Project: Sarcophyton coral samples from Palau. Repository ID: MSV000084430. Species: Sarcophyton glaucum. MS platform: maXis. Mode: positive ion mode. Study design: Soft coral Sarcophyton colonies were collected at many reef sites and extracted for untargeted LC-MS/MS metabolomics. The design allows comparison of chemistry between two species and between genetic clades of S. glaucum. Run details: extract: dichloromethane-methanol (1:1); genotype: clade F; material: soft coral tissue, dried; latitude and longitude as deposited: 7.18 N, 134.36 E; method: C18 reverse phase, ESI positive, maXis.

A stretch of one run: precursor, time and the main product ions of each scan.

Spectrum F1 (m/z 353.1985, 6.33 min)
strong (>30%): 353.1983
weak (<5%): 79.0182 81.0334 93.0387 95.0525 107.0513 109.0679 123.0839 128.9966 133.0714 143.0570 147.0886 154.9752 155.0821 174.0688 181.0796 205.0689 223.0076 261.1000 315.1561 333.1626 351.1641

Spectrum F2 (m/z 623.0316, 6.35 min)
strong (>30%): 540.0043 623.0322
medium (5-30%): 331.9424 351.9509 393.9636 413.9707 415.9656 455.9827 457.9786 475.9894 477.9853 541.0071 558.0154
weak (<5%): 289.9295 353.9464 478.9828

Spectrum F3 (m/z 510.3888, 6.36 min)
strong (>30%): 104.0746 184.0508 510.3890
medium (5-30%): 86.0615 105.0783 124.9704
weak (<5%): 185.0538

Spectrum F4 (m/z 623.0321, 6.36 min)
strong (>30%): 477.9840 540.0035 623.0319
medium (5-30%): 291.9249 331.9421 351.9501 393.9624 413.9703 415.9661 455.9829 475.9908 541.0060 558.0146
weak (<5%): 289.9297 373.9564 457.9782

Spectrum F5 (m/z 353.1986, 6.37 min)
strong (>30%): 353.1988
medium (5-30%): 315.1503
weak (<5%): 90.9402 94.0381 95.0520 109.0364 121.0355 123.0505 123.0862 131.0558 148.0929 161.1098 165.0671 171.0913 183.0952 185.1092 187.1254 204.0865 225.1431 230.1254 277.1063 333.1632

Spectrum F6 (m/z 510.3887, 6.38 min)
strong (>30%): 104.0747 184.0510 510.3887
medium (5-30%): 86.0613 105.0780 124.9703
weak (<5%): 166.0394 185.0558 508.3710

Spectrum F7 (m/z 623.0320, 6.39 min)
strong (>30%): 540.0042 623.0314
medium (5-30%): 331.9426 351.9491 393.9628 413.9702 415.9652 455.9822 457.9784 475.9900 477.9842 541.0060 558.0154
weak (<5%): 289.9288 353.9467

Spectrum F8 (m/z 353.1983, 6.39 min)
strong (>30%): 353.1995
medium (5-30%): 95.0513 124.0549 133.0720 159.0916 169.0755 179.1202
weak (<5%): 109.0698 119.0518 121.0357 135.0535 135.0901 147.0911 148.0583 149.0678 157.0378 157.0741 180.1222 181.0815 185.0726 230.1205 255.0790

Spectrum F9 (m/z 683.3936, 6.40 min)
strong (>30%): 683.3936
medium (5-30%): 367.1783
weak (<5%): 339.1824 340.1836 353.1992 368.1824 639.4050 655.3975 665.3848 666.3842 681.3754

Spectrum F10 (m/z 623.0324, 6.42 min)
strong (>30%): 477.9851 540.0042 623.0319
medium (5-30%): 289.9292 331.9428 351.9492 393.9626 413.9700 415.9646 455.9821 475.9889 541.0068 558.0154
weak (<5%): 353.9444 457.9793 478.9825

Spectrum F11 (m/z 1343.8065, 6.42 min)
strong (>30%): 683.3934 684.3969
medium (5-30%): 685.3997

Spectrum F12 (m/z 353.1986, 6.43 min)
strong (>30%): 353.1986
medium (5-30%): 131.0554
weak (<5%): 95.0512 105.0368 132.0695 145.0786 147.0891 161.1042 163.0847 185.1066 196.1002 199.0225 199.1328 211.0261 211.0958 225.0248 239.0497 243.9190 247.9191 251.0478 310.1272

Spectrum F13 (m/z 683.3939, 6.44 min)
strong (>30%): 683.3939
medium (5-30%): 367.1790
weak (<5%): 339.1832 340.1855 368.1821 380.2244 639.4035 655.3974 665.3844 666.3882

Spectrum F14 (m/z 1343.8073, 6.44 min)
strong (>30%): 683.3937 684.3975
medium (5-30%): 685.4013

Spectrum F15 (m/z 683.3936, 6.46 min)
strong (>30%): 683.3939
medium (5-30%): 339.1828 367.1789 368.1831
weak (<5%): 340.1861

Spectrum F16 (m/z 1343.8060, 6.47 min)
strong (>30%): 683.3937 684.3973
medium (5-30%): 685.4005

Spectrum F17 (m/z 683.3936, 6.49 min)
strong (>30%): 683.3934
medium (5-30%): 339.1818 367.1790 368.1831
weak (<5%): 340.1858

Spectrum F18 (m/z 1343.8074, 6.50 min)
strong (>30%): 683.3940 684.3970
medium (5-30%): 685.3994

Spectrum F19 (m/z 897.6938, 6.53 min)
strong (>30%): 317.2929
medium (5-30%): 85.0656 93.0201 318.2959 471.3236 472.3332
weak (<5%): 75.0069 299.2770 395.3095

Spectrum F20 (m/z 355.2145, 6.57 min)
strong (>30%): 355.2142
weak (<5%): 91.0197 95.0524 105.0378 107.0527 119.0563 121.0731 131.0556 133.0733 143.0576 145.0762 148.0595 149.0702 157.0739 159.0950 161.0692 169.0787 171.0937 195.0825 204.0880 352.7083 353.2046

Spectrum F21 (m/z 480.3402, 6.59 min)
strong (>30%): 308.3185
medium (5-30%): 98.0634 98.9513 154.9851 309.3220 326.3299 480.3401
weak (<5%): 327.3322 406.3000

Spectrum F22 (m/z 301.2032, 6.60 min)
strong (>30%): 105.0375 131.0582 133.0728 143.0585 145.0740 147.0898 157.0755 163.0866 171.0926 301.2027
medium (5-30%): 93.0365 107.0527 119.0548 135.0519 147.0536 159.0916 161.0722 173.0729 175.0878 185.1072 229.1409 255.1931

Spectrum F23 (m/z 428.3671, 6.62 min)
strong (>30%): 84.9929 428.3666
medium (5-30%): 144.0748 369.2903
weak (<5%): 85.9967 267.2532 370.2937

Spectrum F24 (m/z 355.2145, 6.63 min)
strong (>30%): 310.3342 311.3391 355.2140
weak (<5%): 85.0530 131.0555

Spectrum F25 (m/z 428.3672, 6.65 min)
strong (>30%): 84.9930 428.3669
medium (5-30%): 144.0751 369.2903
weak (<5%): 85.9968

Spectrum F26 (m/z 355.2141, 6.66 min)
strong (>30%): 310.3343 355.2150
medium (5-30%): 311.3383

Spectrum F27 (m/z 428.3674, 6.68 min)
strong (>30%): 84.9929 428.3667
medium (5-30%): 144.0750 369.2910
weak (<5%): 85.9965 267.2527

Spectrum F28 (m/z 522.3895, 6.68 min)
strong (>30%): 104.0749 124.9705 184.0512 240.0820 522.3892
medium (5-30%): 86.0611 166.0382 181.0034
weak (<5%): 185.0570

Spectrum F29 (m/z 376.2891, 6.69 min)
strong (>30%): 294.3026 330.2808
medium (5-30%): 295.3067 331.2834 332.2784
weak (<5%): 333.2804

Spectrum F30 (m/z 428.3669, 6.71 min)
strong (>30%): 84.9931 428.3672
medium (5-30%): 144.0755 369.2899
weak (<5%): 85.9978 267.2527 370.2927

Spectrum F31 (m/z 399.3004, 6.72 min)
strong (>30%): 399.2998
medium (5-30%): 341.1680
weak (<5%): 105.0384 106.0414 115.9313 131.0570 149.0692 159.0920 239.1241 339.1739 342.1714 343.1693 359.1793

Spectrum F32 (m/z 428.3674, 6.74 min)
strong (>30%): 84.9930 428.3667
medium (5-30%): 85.9974 95.0528 144.0749 369.2338 369.2907
weak (<5%): 370.2921

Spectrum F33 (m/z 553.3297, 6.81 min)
strong (>30%): 119.0550 121.0705 133.0726 143.0583 145.0745 155.0598 157.0764 169.0768 171.0925 173.1094 181.0780 183.0939 195.0951 196.1028 197.1110 208.1051 209.1109 211.1279 223.1296 235.1307 237.1463 553.3287

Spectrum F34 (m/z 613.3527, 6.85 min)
strong (>30%): 119.0558 121.0717 131.0565 133.0741 143.0582 145.0739 147.0907 149.0706 157.0760 169.0786 171.0923 173.1099 195.0947 197.1122 207.0951 209.1116 211.1282 223.1308 235.1288 237.1460 553.3306 554.3323

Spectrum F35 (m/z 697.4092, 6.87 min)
strong (>30%): 339.1828 381.1954 697.4089
medium (5-30%): 321.1715 340.1881 382.1993 637.3856 638.3926
weak (<5%): 322.1742 383.2031 593.3993 619.3802 639.3934

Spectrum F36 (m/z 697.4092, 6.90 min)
strong (>30%): 339.1814 381.1955 637.3873 697.4100
medium (5-30%): 321.1703 340.1883 382.1961 638.3924 639.3975
weak (<5%): 205.0623 322.1737 341.1973 380.1907 383.1996 593.3950 594.4002 619.3722 640.4069 695.3835 695.4229

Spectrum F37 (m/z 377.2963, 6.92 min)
strong (>30%): 179.1200
medium (5-30%): 123.0507 180.1236 377.2967
weak (<5%): 109.0336

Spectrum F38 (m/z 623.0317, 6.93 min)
strong (>30%): 540.0034 623.0313
medium (5-30%): 289.9288 331.9432 351.9498 393.9623 413.9697 415.9652 455.9825 475.9875 477.9855 541.0063 558.0149
weak (<5%): 333.9390 457.9805

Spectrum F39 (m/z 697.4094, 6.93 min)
strong (>30%): 637.3871 697.4088
medium (5-30%): 339.1832 340.1874 381.1946 593.3932 638.3909
weak (<5%): 205.0639 321.1698 341.1988 382.2006 383.2065 594.3969 619.3710 639.3920 640.3975 695.3926

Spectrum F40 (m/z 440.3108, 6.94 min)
strong (>30%): 440.3106
medium (5-30%): 152.0423 360.3123 376.3093
weak (<5%): 124.0065 125.0143 130.0004 149.0549 153.0469 163.0712 166.0598 176.0800 194.0935 222.1275 236.1458 264.1758 306.2272 361.3201 362.2913 377.3132 421.2664 425.2874

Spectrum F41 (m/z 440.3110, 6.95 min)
strong (>30%): 440.3100
medium (5-30%): 152.0424 360.3157 376.3098
weak (<5%): 124.0078 125.0156 130.0006 149.0547 153.0471 163.0723 166.0605 194.0933 222.1283 236.1445 237.1483 361.3173 362.2921 377.3141 378.3185 421.2603 422.2667 425.2869

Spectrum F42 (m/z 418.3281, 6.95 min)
strong (>30%): 336.3162 354.3264
medium (5-30%): 108.0163 337.3181 355.3302

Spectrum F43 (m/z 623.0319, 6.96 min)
strong (>30%): 477.9853 540.0035 623.0319
medium (5-30%): 331.9431 351.9496 393.9627 413.9708 415.9649 455.9827 457.9787 475.9890 541.0043 558.0147
weak (<5%): 289.9298 290.9142 353.9465

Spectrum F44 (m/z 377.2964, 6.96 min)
strong (>30%): 123.0508 321.2303 377.2964
medium (5-30%): 109.0334 121.0712 124.0540 137.0681 179.1201 303.2193 322.2332 359.2862
weak (<5%): 95.0513 107.0543 133.0735 135.0520 135.0888 147.0903 149.1059 161.1071 165.1028 261.2055 335.2487

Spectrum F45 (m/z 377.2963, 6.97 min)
strong (>30%): 123.0507 179.1201 321.2308 377.2955
medium (5-30%): 95.0516 109.0338 121.0716 124.0545 135.0523 137.0685 180.1232 303.2214 322.2342 335.2477 359.2863
weak (<5%): 107.0534 109.0693 119.0562 133.0732 147.0912 161.1059

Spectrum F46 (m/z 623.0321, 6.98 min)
strong (>30%): 477.9846 540.0037 623.0318
medium (5-30%): 289.9310 331.9438 351.9504 393.9632 413.9709 415.9653 455.9820 457.9795 475.9886 541.0067 558.0153
weak (<5%): 269.9225 329.9456

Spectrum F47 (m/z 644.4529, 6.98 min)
strong (>30%): 104.0745 502.4937 520.5041 644.4525
medium (5-30%): 132.0736 262.2381 264.2525 265.2567 280.2504 325.2017 339.1842 500.4810 501.4796 503.4984 518.4896 519.4911 521.5074 522.5181 641.4175 641.5552 642.4236
weak (<5%): 109.0701

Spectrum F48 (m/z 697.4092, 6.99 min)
strong (>30%): 637.3883 697.4093
medium (5-30%): 339.1827 341.1973 381.1922 593.3962 638.3905 639.3917
weak (<5%): 321.1707 338.1750 340.1874 355.1791 357.1953 382.2022 383.2113 396.2822 397.1907 594.3981 619.3821 640.4135 694.4543 695.4088

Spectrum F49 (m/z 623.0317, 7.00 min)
strong (>30%): 477.9847 540.0040 623.0321
medium (5-30%): 289.9294 331.9435 351.9502 393.9625 413.9702 415.9665 455.9828 457.9771 475.9904 478.9828 541.0061 558.0154
weak (<5%): 269.9220 291.9238 333.9390 353.9476

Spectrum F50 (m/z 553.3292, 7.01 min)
strong (>30%): 119.0545 121.0349 157.0749 169.0756 171.0924 181.0788 196.1030 197.1108 211.1275 212.1351 263.1264 319.1940 553.3287
medium (5-30%): 95.0154 133.0722 143.0581 173.1090 195.0966 199.1248 225.1433 233.1161 339.1808

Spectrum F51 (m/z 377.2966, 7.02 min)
strong (>30%): 123.0512 179.1207 321.2315 377.2970
medium (5-30%): 95.0523 105.0371 107.0541 111.0495 119.0556 121.0734 133.0723 135.0524 137.0688 147.0902 293.1649 303.2195 311.1774 322.2374 329.1878 335.2464 359.2831
weak (<5%): 311.3058

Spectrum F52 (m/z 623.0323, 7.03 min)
strong (>30%): 477.9852 540.0043 623.0319
medium (5-30%): 331.9431 351.9502 393.9632 413.9692 415.9653 455.9825 475.9905 541.0067 558.0157
weak (<5%): 457.9799

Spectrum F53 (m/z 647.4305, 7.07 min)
strong (>30%): 264.2531 502.4955 503.4941 520.5045
medium (5-30%): 104.0742 121.0714 133.0731 147.0891 159.0930 265.2560 280.2496 281.2526 299.1881 501.4823 504.5060 519.4936 521.5117 522.5189 569.3992 597.3949 644.4444 645.4394

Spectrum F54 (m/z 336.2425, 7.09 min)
strong (>30%): 224.1092 336.2425
medium (5-30%): 195.0674 225.1128

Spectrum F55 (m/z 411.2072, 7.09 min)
strong (>30%): 367.1844
medium (5-30%): 91.0190 95.0518 131.0553 145.0722 147.0896 155.0591 157.0768 159.0912 185.1110 199.0881 199.1292 271.1967 295.1791 311.1812 351.1822 368.1857 385.1920 411.2054
weak (<5%): 69.0329 173.1095 181.0945

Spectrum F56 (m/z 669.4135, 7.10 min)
strong (>30%): 353.1995 669.4141
medium (5-30%): 339.1806 340.1857 341.1931 353.1617 354.2016 355.1808 367.1846 667.4008
weak (<5%): 147.9885 216.1409 352.1877 353.2556 356.1836 371.1776 373.1895 542.4872 560.4960 622.0294 666.5620 667.5075

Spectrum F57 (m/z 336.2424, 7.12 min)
strong (>30%): 224.1091 336.2420
medium (5-30%): 150.0650 195.0666 225.1127

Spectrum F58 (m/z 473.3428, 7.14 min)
strong (>30%): 68.9954 71.0470 85.0660 96.9952 103.0065 145.0233
medium (5-30%): 97.0688 97.9965 99.0827 113.1006 117.0242 139.0817 146.0263 157.0241 159.0922 169.1708 184.0500 195.1522 327.2717 412.2698 453.3260 471.3291

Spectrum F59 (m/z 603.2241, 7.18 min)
strong (>30%): 498.2025 499.2082 500.2144 527.2056 528.2083 603.2234
medium (5-30%): 482.2064 483.2115 484.1880 488.2147 497.1948 501.2230 520.2061 525.1908 526.1949 529.2153 543.2005 544.2070 545.2146
weak (<5%): 471.2146 516.2155 548.2009

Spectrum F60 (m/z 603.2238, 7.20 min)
strong (>30%): 498.2016 499.2077 500.2143 527.2040 528.2086 529.2180 603.2234
medium (5-30%): 482.2076 483.2097 484.1863 488.2180 497.1910 501.2244 520.2108 525.1907 526.1968 530.1938 530.2196 531.1979 543.1984 544.2054 545.2131
